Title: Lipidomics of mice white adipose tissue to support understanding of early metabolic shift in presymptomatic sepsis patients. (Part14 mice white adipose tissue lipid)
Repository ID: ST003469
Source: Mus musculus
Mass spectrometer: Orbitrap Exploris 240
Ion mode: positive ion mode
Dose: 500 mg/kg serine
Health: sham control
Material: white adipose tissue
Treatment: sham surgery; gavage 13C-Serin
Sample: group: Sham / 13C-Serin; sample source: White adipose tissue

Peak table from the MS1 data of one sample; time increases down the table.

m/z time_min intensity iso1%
341.305 14.77 8.1e5 -
696.614 14.77 6.9e5 54
694.635 14.78 5.6e5 50
1026.305 14.78 3.7e5 -
1458.232 14.79 6.1e6 -
668.619 14.79 5.6e5 43
1466.228 14.79 5.1e5 -
1488.261 14.79 4.7e5 -
888.765 14.80 6.0e5 -
1234.322 14.80 5.3e5 112
673.575 14.80 4.5e5 -
893.720 14.81 4.6e5 -
722.629 14.83 5.1e5 -
202.078 14.84 5.6e6 -
1368.183 14.84 3.5e6 123
1290.420 14.84 3.3e6 107
1304.429 14.84 2.7e6 117
1425.246 14.84 2.6e6 109
1251.234 14.84 2.0e6 70
1263.199 14.84 1.8e6 106
1424.247 14.84 1.7e6 -
1161.182 14.84 1.6e6 63
1249.236 14.84 1.5e6 101
1159.183 14.84 1.4e6 91
203.086 14.84 1.3e6 -
1303.419 14.84 1.0e6 -
1309.306 14.84 9.7e5 -
1289.407 14.84 8.8e5 -
1249.365 14.84 8.5e5 -
1428.351 14.84 8.4e5 121
315.603 14.84 4.0e5 -
1176.210 14.84 3.8e5 97
429.089 14.84 3.7e5 -
1328.320 14.85 1.3e6 57
299.062 14.85 9.0e5 -
1187.308 14.85 8.7e5 -
359.028 14.85 7.8e5 -
1185.306 14.85 7.6e5 86
996.309 14.85 7.4e5 91
355.070 14.85 6.2e5 -
999.293 14.85 5.4e5 -
1486.257 14.85 5.1e5 117
1312.304 14.85 4.9e5 48
1263.143 14.85 4.6e5 -
512.416 14.85 4.1e5 -
528.411 14.85 3.9e5 -
1455.440 14.85 3.8e5 144
852.251 14.85 3.7e5 -
285.010 14.86 4.4e5 -
1410.307 14.86 3.9e5 -
1205.349 14.87 7.8e5 -
268.978 14.87 5.7e5 -
1204.345 14.87 5.4e5 -
1353.251 14.87 4.7e5 127
1278.332 14.88 4.5e6 118
1335.396 14.88 1.9e6 -
1334.395 14.88 1.4e6 -
1037.342 14.88 1.2e6 85
1036.341 14.88 1.1e6 -
1040.338 14.88 5.9e5 73
1482.383 14.88 4.7e5 118
650.645 14.89 1.7e6 43
916.801 14.89 5.7e5 73
723.734 14.89 4.0e5 54
672.627 14.90 9.8e5 47
694.635 14.90 5.5e5 49
632.634 14.90 4.3e5 -
921.750 14.90 4.1e5 51
964.338 14.91 5.9e6 86
1158.362 14.91 6.0e5 111
918.301 14.91 5.1e5 91
634.650 14.91 4.6e5 39
914.781 14.92 3.8e5 -
758.670 14.93 2.7e6 50
738.549 14.93 1.3e6 36
800.716 14.93 6.2e5 66
998.296 14.93 5.3e5 -
786.701 14.93 4.9e5 57
753.545 14.93 4.1e5 44
1364.279 14.94 3.7e6 131
744.654 14.94 2.8e6 43
732.617 14.94 1.2e6 51
684.614 14.94 6.4e5 40
1336.252 14.94 6.0e5 95
997.310 14.94 4.0e5 -
1202.391 14.96 5.3e5 92
1398.266 14.97 4.2e6 133
1146.327 14.97 2.9e6 113
1340.301 14.97 1.2e6 76
1211.292 14.97 1.1e6 -
1338.305 14.97 7.7e5 -
864.765 14.97 6.0e5 54
869.720 14.97 4.8e5 50
710.630 14.98 1.9e6 49
1455.330 14.98 1.7e6 -
890.781 14.98 9.8e5 63
715.585 14.98 8.1e5 48
1274.429 14.98 7.5e5 118
895.736 14.98 6.5e5 72
766.692 14.98 6.4e5 49
